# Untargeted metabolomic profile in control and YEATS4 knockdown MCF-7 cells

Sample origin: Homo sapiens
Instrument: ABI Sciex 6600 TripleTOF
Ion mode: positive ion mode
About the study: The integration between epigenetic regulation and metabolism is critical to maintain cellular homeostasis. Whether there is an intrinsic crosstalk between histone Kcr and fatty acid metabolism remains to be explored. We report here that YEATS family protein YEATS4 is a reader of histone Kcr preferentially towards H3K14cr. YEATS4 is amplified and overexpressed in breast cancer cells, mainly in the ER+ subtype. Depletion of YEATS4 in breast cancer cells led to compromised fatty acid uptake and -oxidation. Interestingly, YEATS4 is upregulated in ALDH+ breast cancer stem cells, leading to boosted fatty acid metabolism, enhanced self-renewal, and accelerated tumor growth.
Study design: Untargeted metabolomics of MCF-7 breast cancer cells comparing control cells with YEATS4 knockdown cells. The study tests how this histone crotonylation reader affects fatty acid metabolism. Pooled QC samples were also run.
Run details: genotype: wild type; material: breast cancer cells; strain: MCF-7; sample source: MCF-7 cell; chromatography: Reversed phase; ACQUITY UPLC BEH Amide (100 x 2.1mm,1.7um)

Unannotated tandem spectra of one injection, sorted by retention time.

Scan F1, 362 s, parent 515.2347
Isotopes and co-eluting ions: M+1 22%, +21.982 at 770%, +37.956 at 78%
mz,intensity
258.1204,999
104.1093,264

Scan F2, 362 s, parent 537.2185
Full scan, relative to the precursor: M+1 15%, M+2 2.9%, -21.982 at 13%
mz,intensity
537.2173,33
280.1053,999
221.0274,77
104.1093,97

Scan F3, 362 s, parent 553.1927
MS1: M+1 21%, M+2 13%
mz,intensity
296.0763,999
280.1053,477
237.0014,81
104.1093,142

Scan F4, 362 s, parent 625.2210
mz,intensity
607.1968,30
553.1812,30
537.2042,45
470.1334,30
457.1608,99
448.1638,30
296.0787,999
282.6986,30
280.1006,231
237.0014,76
104.1122,76

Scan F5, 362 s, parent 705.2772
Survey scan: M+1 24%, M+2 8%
mz,intensity
705.2758,742
545.1848,98
537.2140,650
456.0947,75
448.1638,999
361.2263,39
280.1053,662
104.1079,150

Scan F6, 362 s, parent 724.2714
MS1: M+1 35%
mz,intensity
705.2646,407
545.1750,61
537.2140,256
467.1610,61
456.0857,41
448.1698,298
280.1053,999
221.0295,41
104.1093,81

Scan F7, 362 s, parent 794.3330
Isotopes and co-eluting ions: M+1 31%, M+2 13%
mz,intensity
794.3356,999
537.2173,734
280.1030,92
104.1093,33

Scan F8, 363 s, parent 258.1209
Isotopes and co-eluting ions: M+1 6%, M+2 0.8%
mz,intensity
184.0812,190
166.0701,110
125.0048,653
104.1165,999
98.9873,46
86.1001,410
71.0760,37
60.0838,135

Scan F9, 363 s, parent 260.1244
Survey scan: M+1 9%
mz,intensity
184.0812,107
166.0701,56
127.0083,58
125.0048,249
106.1150,51
105.1126,41
104.1108,999
98.9873,43
86.0988,308
60.0827,71

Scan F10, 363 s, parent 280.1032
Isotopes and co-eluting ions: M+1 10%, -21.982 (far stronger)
mz,intensity
221.0274,999
104.1093,779
86.0988,280

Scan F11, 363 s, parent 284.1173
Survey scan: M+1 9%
mz,intensity
284.1182,165
266.1064,234
236.1000,53
221.0253,258
207.0258,289
184.0774,240
166.0683,360
150.9981,40
125.0032,650
104.1108,384
101.0435,343
86.0975,999
71.0737,48
60.0816,155

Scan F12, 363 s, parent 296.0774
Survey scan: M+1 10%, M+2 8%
mz,intensity
237.0014,88
104.1093,999
86.0988,445

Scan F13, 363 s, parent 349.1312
mz,intensity
349.1307,82
245.0697,207
227.0561,92
199.0620,66
179.0517,68
171.0824,809
170.0344,441
162.0273,91
142.0359,999
130.0546,582
126.0582,80
104.1079,91
84.0469,492
76.0217,148

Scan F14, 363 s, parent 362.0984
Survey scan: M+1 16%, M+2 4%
mz,intensity
362.0977,451
344.0862,640
285.0096,496
266.9967,296
266.1064,259
228.9851,184
184.0774,339
179.0272,126
166.0683,298
125.0017,254
104.1093,427
86.0975,999
71.0748,89
60.0805,135

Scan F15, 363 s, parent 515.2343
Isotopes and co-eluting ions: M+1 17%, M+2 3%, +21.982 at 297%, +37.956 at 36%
mz,intensity
258.1204,999
104.1108,213

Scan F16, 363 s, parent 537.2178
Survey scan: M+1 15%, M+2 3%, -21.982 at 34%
mz,intensity
537.2173,33
280.1030,999
258.1227,36
221.0274,82
104.1108,116

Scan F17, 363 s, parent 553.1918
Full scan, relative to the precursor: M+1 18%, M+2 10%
mz,intensity
296.0787,999
280.1030,384
236.9992,64
104.1108,111

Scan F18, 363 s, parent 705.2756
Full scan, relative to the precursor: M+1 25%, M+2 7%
mz,intensity
705.2758,542
553.1779,33
545.1815,72
537.2108,509
456.0947,64
448.1609,630
361.2210,47
296.0811,999
280.1030,464
236.9992,52
104.1122,216

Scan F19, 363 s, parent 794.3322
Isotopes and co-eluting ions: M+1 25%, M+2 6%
mz,intensity
794.3356,999
537.2173,890
280.1030,76
104.1093,31

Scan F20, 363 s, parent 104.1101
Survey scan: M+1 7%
mz,intensity
104.1094,103
60.0838,999
59.0772,128
58.0661,702
45.0363,375
44.0514,285

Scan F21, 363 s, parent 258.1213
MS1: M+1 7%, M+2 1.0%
mz,intensity
184.0795,288
166.0685,165
125.0049,801
104.1195,999
98.9874,60
86.0989,576
71.0749,49
60.0827,193

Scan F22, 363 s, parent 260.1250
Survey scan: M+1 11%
mz,intensity
186.0851,37
184.0795,164
166.0685,131
127.0084,105
125.0034,355
106.1151,106
105.1113,61
104.1109,999
98.9874,55
86.0989,319
71.0749,41
60.0838,101

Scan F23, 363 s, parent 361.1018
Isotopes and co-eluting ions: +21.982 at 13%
mz,intensity
361.0985,48
343.0862,76
284.0118,108
266.0081,58
265.1126,77
221.0234,50
184.0775,78
166.0685,60
127.0068,42
125.0018,47
105.1128,38
104.1109,999
86.0989,185
60.0827,63

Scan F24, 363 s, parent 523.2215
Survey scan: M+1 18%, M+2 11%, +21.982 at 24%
mz,intensity
523.2220,889
464.1470,583
369.2141,175
355.1968,62
343.0914,37
310.1346,999
266.1067,304
259.1173,50
258.1206,62
240.1099,236
122.0761,62
104.1094,389
86.1002,150

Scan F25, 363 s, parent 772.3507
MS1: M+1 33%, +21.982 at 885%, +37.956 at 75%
mz,intensity
515.2354,999
258.1184,117

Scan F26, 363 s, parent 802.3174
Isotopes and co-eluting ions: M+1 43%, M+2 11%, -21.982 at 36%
mz,intensity
802.3257,202
794.3403,79
553.1983,73
545.2050,74
537.2145,36
515.2354,999
361.2214,34
258.1229,136

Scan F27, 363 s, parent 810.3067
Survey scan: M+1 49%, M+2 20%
mz,intensity
810.3110,459
553.1917,999
296.0790,426

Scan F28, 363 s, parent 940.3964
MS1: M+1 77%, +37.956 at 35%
mz,intensity
940.3909,306
810.3030,200
794.3205,999
735.2409,36
683.2884,40
553.1917,478
296.0742,220

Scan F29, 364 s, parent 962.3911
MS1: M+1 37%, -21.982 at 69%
mz,intensity
962.3898,999
940.3995,75
802.3177,30
795.3348,40
794.3205,381
745.2321,20
713.2148,20
705.2802,632
545.1985,20
537.2243,78
497.7361,20
448.1643,40
280.0986,30
104.1152,30

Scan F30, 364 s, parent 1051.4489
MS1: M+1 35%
mz,intensity
1051.4471,999
794.3324,529

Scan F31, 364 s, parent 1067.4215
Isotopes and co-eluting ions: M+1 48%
mz,intensity
1067.4207,322
1051.4562,999
810.3030,229
794.3364,527
553.1884,42

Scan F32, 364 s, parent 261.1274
mz,intensity
187.0891,178
184.0833,103
180.0178,128
166.0703,103
127.0084,364
125.0049,249
107.1222,157
106.1165,132
105.1142,999
104.1109,936
100.9913,103
87.1033,156
86.0976,362
60.0827,250

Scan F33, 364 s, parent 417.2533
mz,intensity
160.1386,999
60.0817,41

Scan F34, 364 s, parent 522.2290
mz,intensity
522.2228,694
463.1544,489
379.1939,72
368.2075,108
309.1479,603
265.1195,384
258.1161,999
240.1078,145
221.0276,72
160.1386,309
144.0464,181
122.0746,741
104.1109,296
86.0976,108

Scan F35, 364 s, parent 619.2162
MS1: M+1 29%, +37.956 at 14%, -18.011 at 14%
mz,intensity
537.2276,115
523.2285,999
464.1379,322
463.1514,92
456.0981,115
369.2141,92
362.0927,450
344.0865,196
310.1346,139
309.1356,69
280.1056,188
258.1206,903
240.1034,69
104.1094,568

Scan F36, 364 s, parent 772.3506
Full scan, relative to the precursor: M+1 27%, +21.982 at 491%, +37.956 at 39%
mz,intensity
515.2354,999
258.1229,120

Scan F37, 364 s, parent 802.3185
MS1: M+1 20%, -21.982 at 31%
mz,intensity
802.3257,121
794.3364,55
553.1785,45
545.2018,59
515.2322,999
258.1252,74
104.1123,31

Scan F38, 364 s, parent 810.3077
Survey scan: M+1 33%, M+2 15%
mz,intensity
810.3110,418
553.1950,999
296.0790,373

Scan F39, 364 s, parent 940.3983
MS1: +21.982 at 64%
mz,intensity
940.3909,235
810.2990,325
794.3205,999
735.2485,45
683.2847,36
553.1983,611
296.0766,213

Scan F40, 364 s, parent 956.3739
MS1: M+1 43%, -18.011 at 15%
mz,intensity
956.3740,999
940.3737,60
810.2950,119
796.2784,36
794.3245,193
751.2329,60
739.2209,24
735.2638,24
707.2148,36
699.2543,153
537.2145,36
258.1003,12
222.2830,12
104.1094,24

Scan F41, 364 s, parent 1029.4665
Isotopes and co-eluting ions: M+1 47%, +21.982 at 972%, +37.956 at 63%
mz,intensity
1029.4750,792
956.3696,125
810.3030,33
772.3453,583
515.2290,999
258.1229,55

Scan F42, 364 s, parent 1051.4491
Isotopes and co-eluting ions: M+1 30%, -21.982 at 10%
mz,intensity
1051.4471,999
794.3403,522

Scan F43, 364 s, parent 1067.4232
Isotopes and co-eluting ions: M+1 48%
mz,intensity
1067.4343,476
1051.4425,999
810.2990,338
794.3403,578
553.1884,46
537.2113,44

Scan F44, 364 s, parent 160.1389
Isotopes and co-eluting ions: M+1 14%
mz,intensity
160.1367,46
101.0633,271
83.0526,335
60.0838,439
59.0512,222
58.0672,59
55.0562,999
44.0514,41
43.0194,82

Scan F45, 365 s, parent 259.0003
mz,intensity
185.0836,96
184.0812,57
167.0732,57
166.0683,35
126.0078,122
125.0033,460
105.1141,999
104.1094,541
98.9873,39
87.1019,234
86.0988,127
61.0858,45
60.0816,72

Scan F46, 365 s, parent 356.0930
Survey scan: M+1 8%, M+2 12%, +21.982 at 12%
mz,intensity
236.9863,52
192.9607,95
185.0817,109
184.0793,56
167.0714,104
166.0738,59
162.9536,176
126.0093,113
125.0048,571
105.1127,999
104.1094,945
87.1006,174
86.0975,226
60.0816,94

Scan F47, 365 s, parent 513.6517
mz,intensity
280.1007,321
258.1137,321
240.0379,161
236.9798,161
222.0273,161
221.0191,161
214.0979,161
208.0016,161
192.9646,321
162.9536,999
104.1079,804
86.0962,161
65.8968,161
42.9502,161

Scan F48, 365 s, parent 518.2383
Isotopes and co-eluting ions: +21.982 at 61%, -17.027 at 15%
mz,intensity
280.1031,100
261.1299,816
260.1248,999
259.1239,732
258.1205,931
248.7577,50
240.1141,50
227.0710,50
148.9895,50
125.0017,50
106.1165,150
105.1127,200
104.1108,881
44.9222,50

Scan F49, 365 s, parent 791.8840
mz,intensity
663.7718,290
663.2686,999
662.7620,502
535.2160,97
534.7089,217
534.2021,207
104.1079,126

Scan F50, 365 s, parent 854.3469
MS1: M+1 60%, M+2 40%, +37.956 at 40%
mz,intensity
810.3064,78
794.3199,999
791.8384,78
735.2366,117
691.2238,117
663.7645,78
663.2650,307
662.7692,195
657.1767,78
597.1716,78
537.2402,78
534.7187,117
534.2086,78
104.1094,78

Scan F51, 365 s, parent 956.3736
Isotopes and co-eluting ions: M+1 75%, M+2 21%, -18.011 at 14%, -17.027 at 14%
mz,intensity
956.3602,999
810.2944,176
796.3055,25
794.3239,95
751.2092,88
707.1882,37
700.2167,25
699.2612,107
537.2109,62
450.0731,25
288.0236,12
280.1101,12
261.9982,12
104.1137,12

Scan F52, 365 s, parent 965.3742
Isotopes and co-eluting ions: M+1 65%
mz,intensity
956.3732,999
862.2560,106
810.3024,159
794.2883,106
751.2015,211
708.2499,106
699.2687,106
361.1971,53
280.2607,53
280.1031,53
228.7534,53
133.8613,53
104.1079,106
95.9324,53

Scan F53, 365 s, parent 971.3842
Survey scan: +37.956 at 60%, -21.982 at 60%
mz,intensity
971.3868,999
965.3647,271
796.3254,271
795.3104,135
794.3318,203
714.2656,508
537.2142,135
361.2345,68
276.2870,68
258.1159,135
186.1214,68
115.8486,68
104.1079,68
78.1054,68

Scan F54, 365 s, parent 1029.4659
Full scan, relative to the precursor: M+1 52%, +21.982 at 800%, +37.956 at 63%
mz,intensity
1029.4697,880
971.4044,32
772.3486,527
515.2350,999
258.1295,43

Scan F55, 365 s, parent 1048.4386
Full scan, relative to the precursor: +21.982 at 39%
mz,intensity
1048.4363,999
1029.4517,563
920.3845,296
919.8942,440
791.8265,178
791.3283,450
772.3525,392
662.7656,118
515.2318,696
345.6522,59
334.8837,59
258.1092,59
249.9449,59
104.1094,59

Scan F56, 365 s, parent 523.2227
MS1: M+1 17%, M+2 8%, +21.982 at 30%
mz,intensity
523.2184,960
464.1406,668
369.2165,175
310.1369,999
280.1078,139
266.1042,308
258.1227,53
248.0754,48
240.1119,227
122.0745,58
104.1094,325
86.0988,126

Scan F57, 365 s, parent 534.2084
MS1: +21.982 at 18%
mz,intensity
534.2119,52
450.0760,82
405.6574,238
277.0958,143
272.1376,59
258.1182,88
104.1108,999
86.0988,84

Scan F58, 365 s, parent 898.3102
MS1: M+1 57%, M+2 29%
mz,intensity
898.3177,233
802.3211,999
641.2031,245
545.2047,169
537.2239,34
104.1079,51

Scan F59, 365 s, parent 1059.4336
mz,intensity
1059.4318,999
1051.4327,109
898.3220,72
810.3144,54
802.3331,603
801.3143,54
795.3382,72
794.3477,54
545.1882,72
537.2305,36
515.2127,36
442.1122,36
361.2158,36
104.1122,72

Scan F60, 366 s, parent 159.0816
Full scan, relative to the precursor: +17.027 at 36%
mz,intensity
113.0745,43
70.0678,999
68.0509,43
43.0553,34

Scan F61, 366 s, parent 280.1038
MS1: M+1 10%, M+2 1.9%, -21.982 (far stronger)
mz,intensity
221.0273,999
104.1107,932
86.0975,264

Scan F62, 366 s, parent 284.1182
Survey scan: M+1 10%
mz,intensity
284.1157,263
266.1063,335
236.0891,63
221.0273,404
207.0297,205
184.0773,244
166.0664,361
150.9981,64
125.0032,781
104.1093,392
101.0435,417
86.0975,999
71.0760,88
60.0816,94

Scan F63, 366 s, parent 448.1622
mz,intensity
284.1204,63
280.1029,999
266.1132,38
221.0294,381
191.0405,38
166.0755,51
125.0048,51
104.1093,379
101.0421,38
86.0988,135
71.0772,38

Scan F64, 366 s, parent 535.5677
mz,intensity
503.1303,299
477.1772,299
415.0575,299
281.0657,747
280.0958,597
221.0294,299
147.0727,448
105.1097,448
104.1064,999
94.9712,149
80.9123,149
79.1034,149
63.9941,149
43.9349,149

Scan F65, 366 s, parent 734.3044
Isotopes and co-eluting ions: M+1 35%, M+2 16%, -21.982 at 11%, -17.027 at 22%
mz,intensity
734.3104,330
537.2236,999
477.1925,193
361.2262,34
280.1005,517
221.0294,34
104.1107,145

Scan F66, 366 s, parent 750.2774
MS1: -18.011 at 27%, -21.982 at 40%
mz,intensity
750.2846,168
734.3104,133
706.2723,98
705.2606,98
553.1909,333
538.2241,49
537.2138,999
493.1652,98
477.1925,73
448.1607,49
296.0786,459
280.1029,399
104.1079,122

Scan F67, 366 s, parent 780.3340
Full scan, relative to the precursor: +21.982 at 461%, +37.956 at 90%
mz,intensity
780.3284,402
734.3028,80
553.2075,80
537.2138,289
523.2213,999
379.1879,120
296.0810,80
280.1076,160
251.2886,40
213.8901,40
160.1259,40
116.8582,40
104.1093,120
90.1100,40

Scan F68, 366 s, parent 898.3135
mz,intensity
898.3130,321
802.3206,999
801.3257,39
780.3363,39
752.2761,39
723.2247,39
641.1956,287
545.1978,118
537.2171,79
523.2181,59
384.0913,39
361.2369,39
104.1079,59

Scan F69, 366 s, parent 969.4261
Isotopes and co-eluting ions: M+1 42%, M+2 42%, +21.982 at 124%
mz,intensity
898.3130,53
802.3206,88
794.3154,999
735.2323,53
712.3283,70
641.2098,35
545.2109,35
104.1093,35

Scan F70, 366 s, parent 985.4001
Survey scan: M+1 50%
mz,intensity
985.4003,999
969.4337,132
839.2678,53
810.2979,80
794.3273,173
751.2280,53
728.2791,133
346.1983,27
333.2652,27
293.6797,27
280.1005,27
268.8898,27
104.1093,27
86.0766,27

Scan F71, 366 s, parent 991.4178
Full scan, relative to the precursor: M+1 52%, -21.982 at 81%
mz,intensity
991.4225,999
988.3185,28
985.3959,148
888.2993,28
802.2728,28
794.3353,725
791.8932,28
734.3180,313
728.2905,28
537.2203,73
280.1052,28
104.1093,100

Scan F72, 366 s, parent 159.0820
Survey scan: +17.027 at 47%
mz,intensity
113.0805,38
70.0689,999
68.0509,31
43.0553,37

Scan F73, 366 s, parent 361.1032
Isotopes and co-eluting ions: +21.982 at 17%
mz,intensity
361.1007,284
343.0936,346
284.0162,353
266.0009,230
265.1123,187
184.0830,176
178.0300,172
166.0682,248
125.0016,125
104.1093,999
86.0988,719
71.0760,132
70.0678,112
60.0827,157

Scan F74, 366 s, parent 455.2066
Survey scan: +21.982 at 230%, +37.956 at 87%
mz,intensity
280.1029,999
221.0273,347
104.1093,345

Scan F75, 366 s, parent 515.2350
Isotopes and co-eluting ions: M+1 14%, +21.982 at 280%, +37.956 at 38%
mz,intensity
258.1203,999
104.1107,217

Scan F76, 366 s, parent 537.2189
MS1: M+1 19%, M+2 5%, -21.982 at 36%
mz,intensity
537.2203,32
280.1029,999
221.0273,83
104.1107,115

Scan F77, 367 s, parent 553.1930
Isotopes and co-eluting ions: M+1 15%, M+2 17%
mz,intensity
537.2138,36
296.0786,999
280.1052,616
236.9991,81
104.1107,177

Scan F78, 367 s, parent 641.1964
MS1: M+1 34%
mz,intensity
641.1885,59
605.1724,36
545.1978,341
486.1277,114
427.0566,36
384.0803,594
369.2136,36
325.0045,96
296.0786,999
280.1029,147
237.0034,69
104.1093,123

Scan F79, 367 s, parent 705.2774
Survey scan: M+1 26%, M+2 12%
mz,intensity
705.2755,915
559.1833,46
545.1780,146
537.2138,755
500.1243,31
456.0975,62
448.1666,999
384.0885,77
361.2262,62
296.0689,31
280.1029,535
258.1203,46
221.0273,46
104.1107,258

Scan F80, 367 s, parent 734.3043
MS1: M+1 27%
mz,intensity
705.2755,39
545.1780,62
537.2171,999
477.1833,252
448.1547,84
361.2235,38
280.1029,478
221.0294,46
104.1122,164

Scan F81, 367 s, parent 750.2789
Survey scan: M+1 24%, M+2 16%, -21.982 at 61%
mz,intensity
750.2808,269
734.3218,205
587.1238,58
561.1691,58
553.1876,312
538.2241,58
537.2236,999
493.1620,145
477.2048,87
361.2396,58
296.0762,658
280.0958,353
221.0273,58
104.1093,87

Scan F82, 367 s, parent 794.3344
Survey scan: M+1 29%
mz,intensity
794.3313,999
537.2171,768
280.1052,106
104.1079,44

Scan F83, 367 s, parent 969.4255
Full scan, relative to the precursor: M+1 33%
mz,intensity
969.4380,147
794.3313,999
712.2983,35
537.2106,612
280.1099,47
104.1093,35

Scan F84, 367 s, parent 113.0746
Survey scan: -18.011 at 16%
mz,intensity
96.0589,76
70.0689,999
69.0387,76
63.9345,76
56.0533,151
54.0359,65
50.9359,65
49.0372,65
47.8993,65
45.0249,65
43.0562,76
42.0378,76
41.0396,227
40.0268,65

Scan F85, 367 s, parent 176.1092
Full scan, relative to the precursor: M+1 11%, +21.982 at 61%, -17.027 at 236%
mz,intensity
113.0745,118
70.0677,999

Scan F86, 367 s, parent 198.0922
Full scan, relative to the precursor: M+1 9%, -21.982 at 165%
mz,intensity
113.0745,260
98.9788,37
70.0666,999

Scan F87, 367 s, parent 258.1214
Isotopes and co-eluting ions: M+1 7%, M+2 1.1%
mz,intensity
184.0810,132
166.0699,71
125.0047,410
104.1107,999
86.0987,278
60.0826,88

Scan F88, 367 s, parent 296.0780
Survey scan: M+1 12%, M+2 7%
mz,intensity
184.0810,116
166.0699,62
125.0047,247
104.1092,999
98.9858,35
86.0987,280
60.0826,62

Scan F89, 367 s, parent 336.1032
mz,intensity
318.0944,34
300.0868,51
296.0929,34
262.0593,96
244.0497,34
240.9988,34
202.9851,304
184.9745,495
184.0772,34
182.0900,222
104.1107,999
86.0987,473
71.0736,51
60.0805,51

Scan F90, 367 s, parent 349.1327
mz,intensity
291.0795,49
245.0673,319
227.0601,94
199.0618,123
179.0571,84
171.0822,999
170.0324,315
162.0290,101
142.0392,512
130.0529,440
116.0165,42
102.0574,42
84.0455,374
76.0229,159

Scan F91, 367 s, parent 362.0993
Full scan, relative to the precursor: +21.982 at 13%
mz,intensity
362.0973,554
344.0885,847
285.0117,514
266.9987,339
266.1107,335
228.9807,187
184.0791,326
179.0233,210
166.0663,333
125.0031,233
104.1107,304
86.1000,999
71.0724,88
60.0837,160
